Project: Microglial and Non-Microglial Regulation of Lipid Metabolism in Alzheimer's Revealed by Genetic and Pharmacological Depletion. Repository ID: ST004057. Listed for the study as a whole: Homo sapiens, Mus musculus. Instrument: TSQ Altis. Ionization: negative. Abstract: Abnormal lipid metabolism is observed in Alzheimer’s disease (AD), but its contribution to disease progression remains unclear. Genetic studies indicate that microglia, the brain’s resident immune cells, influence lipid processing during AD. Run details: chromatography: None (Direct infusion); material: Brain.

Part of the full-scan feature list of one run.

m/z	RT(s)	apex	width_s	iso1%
902.2	42	6.5e4	6	88
648.2	42	5.5e4	5	-
995.2	42	5.3e4	13	-
942.0	42	4.9e4	4	-
921.0	42	4.1e4	13	-
753.1	43	1.3e5	6	-
838.1	43	1.0e5	9	-
704.8	43	8.2e4	6	-
713.3	43	8.2e4	26	-
641.8	43	7.4e4	13	-
617.2	43	7.3e4	12	-
934.5	43	7.1e4	16	-
680.8	43	6.9e4	5	-
987.3	43	5.5e4	15	-
907.3	43	5.4e4	9	-
913.3	43	5.1e4	14	-
950.0	43	4.4e4	18	-
748.9	44	1.0e5	7	-
602.6	44	9.9e4	18	-
675.0	44	8.7e4	3	-
707.8	44	8.5e4	4	-
737.3	44	8.3e4	24	-
616.2	44	7.9e4	6	-
695.4	44	7.8e4	13	-
868.7	44	7.5e4	16	-
717.1	44	7.3e4	8	-
930.6	44	7.3e4	6	-
656.3	44	6.9e4	4	-
638.5	44	6.8e4	17	-
852.0	44	5.6e4	12	-
960.5	44	5.4e4	11	-
944.9	44	5.0e4	10	-
928.9	44	4.8e4	5	-
979.4	44	4.7e4	7	-
888.8	45	9.4e4	9	-
643.8	45	8.1e4	11	-
635.8	45	7.5e4	8	-
828.7	45	7.4e4	22	-
859.4	45	6.5e4	9	-
923.0	45	6.5e4	9	-
920.6	45	6.2e4	6	93
665.6	45	5.9e4	15	-
907.8	45	5.5e4	4	-
948.3	45	5.4e4	18	-
681.5	46	8.4e4	12	-
861.5	46	7.3e4	38	-
870.5	46	7.3e4	28	-
634.0	46	7.1e4	26	-
667.3	46	7.1e4	5	-
814.0	46	6.6e4	8	-
950.7	46	6.3e4	6	-
936.5	46	5.6e4	10	92
677.7	46	5.2e4	7	-
941.3	46	4.2e4	8	-
896.2	47	9.7e4	3	-
611.1	47	7.8e4	11	-
989.3	47	6.4e4	12	96
900.3	47	6.4e4	9	-
850.2	47	6.0e4	8	-
618.5	47	5.9e4	6	-
632.3	47	5.7e4	14	-
619.6	47	5.2e4	6	-
935.3	47	5.2e4	8	-
975.9	47	4.8e4	6	-
723.3	47	1.1e5	12	-
852.9	47	8.1e4	22	-
714.8	47	7.4e4	12	-
879.9	47	7.4e4	4	-
631.5	47	7.1e4	12	-
630.4	47	6.7e4	11	-
887.8	47	6.7e4	16	-
971.4	47	5.7e4	22	-
983.5	47	5.3e4	6	-
994.3	47	5.2e4	8	-
745.8	47	4.6e4	9	-
758.5	48	1.0e5	10	-
645.9	48	7.4e4	8	-
672.5	48	7.0e4	8	-
858.9	48	6.9e4	14	-
733.1	48	6.3e4	9	-
872.1	48	5.0e4	5	-
701.5	49	1.1e5	12	-
851.1	49	8.6e4	8	-
644.8	49	7.9e4	18	-
906.8	49	7.8e4	7	-
681.9	49	7.1e4	6	-
902.7	49	6.4e4	7	-
875.0	49	5.9e4	8	-
983.9	49	4.7e4	9	-
910.4	49	3.9e4	9	-
735.1	50	8.6e4	22	-
644.0	50	7.0e4	6	-
689.9	50	5.7e4	10	-
996.7	50	5.3e4	6	-
859.9	51	5.7e4	5	-
950.4	51	5.6e4	7	-
928.2	51	5.6e4	9	-
940.0	51	5.5e4	4	-
968.1	51	5.0e4	8	-
957.5	51	5.0e4	7	-
